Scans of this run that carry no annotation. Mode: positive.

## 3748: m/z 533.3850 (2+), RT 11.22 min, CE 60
309.2790 100
89.0604 52
133.0863 24
81.0707 24
95.0861 15
93.0706 14
310.2828 14
741.3829 13
87.0448 12
79.0549 10
83.0862 9
109.1017 8
92.3062 8
177.1130 7
785.4088 4
135.1174 4
97.1018 3
121.1015 3

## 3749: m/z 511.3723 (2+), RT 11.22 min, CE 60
309.2790 100
89.0604 74
133.0860 31
81.0706 26
95.0862 22
79.0550 19
310.2821 17
83.0863 17
87.0447 14
92.3024 13
93.0705 12
73.0292 11
97.1018 11
121.1016 8
135.1170 4
99.0447 4
107.0863 4
697.3613 4

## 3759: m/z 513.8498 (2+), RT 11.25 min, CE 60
701.3921 100
309.2787 77
745.4199 44
81.0707 27
95.0862 22
89.0603 21
702.3957 17
83.0863 17
310.2824 14
79.0550 13
87.0447 12
93.0705 11
746.4231 11
92.3023 10
135.1169 6
1009.6507 6
133.0858 6
107.0860 5

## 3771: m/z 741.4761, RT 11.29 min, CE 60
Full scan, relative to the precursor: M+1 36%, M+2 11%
741.4751 100
147.1375 3
210.2042 3
230.9519 3

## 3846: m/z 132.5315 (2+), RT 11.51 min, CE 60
98.0079 100
89.0027 98
117.9599 75
100.5105 41
118.9679 28
135.9703 25
115.9645 17
88.0050 16
109.5157 13
97.0102 12
107.0129 11
97.5122 9
59.9311 9
89.5035 8
90.0013 7
99.0065 6
112.0181 6
98.5087 5

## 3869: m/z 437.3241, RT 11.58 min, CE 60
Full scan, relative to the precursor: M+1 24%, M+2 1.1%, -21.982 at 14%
437.3241 100
91.0549 1
159.9658 1
81.0419 1
54.0571 1

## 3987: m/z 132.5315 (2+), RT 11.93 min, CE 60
89.0027 100
98.0079 96
117.9600 84
100.5106 35
118.9680 24
135.9703 22
88.0050 16
115.9645 15
109.5159 14
97.0103 14
97.5122 10
107.0130 9
88.5074 9
59.9312 7
89.5035 7
98.5088 6
90.0013 6
140.9758 6

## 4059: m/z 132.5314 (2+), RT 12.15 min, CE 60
98.0079 100
89.0027 95
117.9599 78
100.5105 41
135.9703 24
118.9680 21
115.9646 17
97.0102 16
88.0050 14
109.5157 14
107.0131 12
97.5121 9
59.9312 9
98.5085 7
90.0014 7
140.9758 7
99.0063 6
89.5033 6

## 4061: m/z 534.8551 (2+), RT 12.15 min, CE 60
311.2949 100
741.3823 63
742.3911 15
92.3017 14
95.0860 13
785.4090 12
81.0707 10
89.0608 10
99.0445 9
643.4469 8
621.8850 7
1025.0051 7
85.1018 7
167.7666 7
209.5608 6
179.1694 6
336.2910 6
205.8190 6

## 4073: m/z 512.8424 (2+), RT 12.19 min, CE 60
89.0604 100
73.0292 65
92.3041 63
697.3566 53
311.2947 51
133.0859 39
81.0705 17
741.3882 15
71.0862 15
448.7476 12
85.1017 12
93.2919 11
397.3046 11
215.8605 11
90.7590 11
158.7658 10
504.1634 10
134.4614 10

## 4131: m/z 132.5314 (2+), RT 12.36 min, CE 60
98.0078 100
89.0026 85
117.9599 74
100.5105 37
135.9702 20
118.9679 19
115.9644 16
97.0101 15
109.5158 14
88.0049 13
107.0130 10
98.5091 9
97.5122 8
59.9311 8
99.0062 7
88.5064 6
140.9756 6
90.0012 5

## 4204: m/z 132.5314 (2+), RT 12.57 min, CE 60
89.0027 100
98.0079 90
117.9599 76
100.5105 36
118.9679 21
135.9704 20
88.0049 15
115.9645 14
97.0101 13
109.5158 12
107.0130 9
59.9312 7
88.5073 7
98.5091 7
97.5121 7
90.0013 7
99.0064 6
89.5036 6

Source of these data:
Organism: Rattus norvegicus
Instrument: Thermo Q Exactive Orbitrap
Preparation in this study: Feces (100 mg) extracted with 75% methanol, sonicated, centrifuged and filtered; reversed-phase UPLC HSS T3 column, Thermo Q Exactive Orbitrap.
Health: CCl4-induced liver fibrosis
Material: feces
Treatment: normal saline (CCl4 model control)
Time: 2 weeks
Run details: concentration: 0.90%
Dataset: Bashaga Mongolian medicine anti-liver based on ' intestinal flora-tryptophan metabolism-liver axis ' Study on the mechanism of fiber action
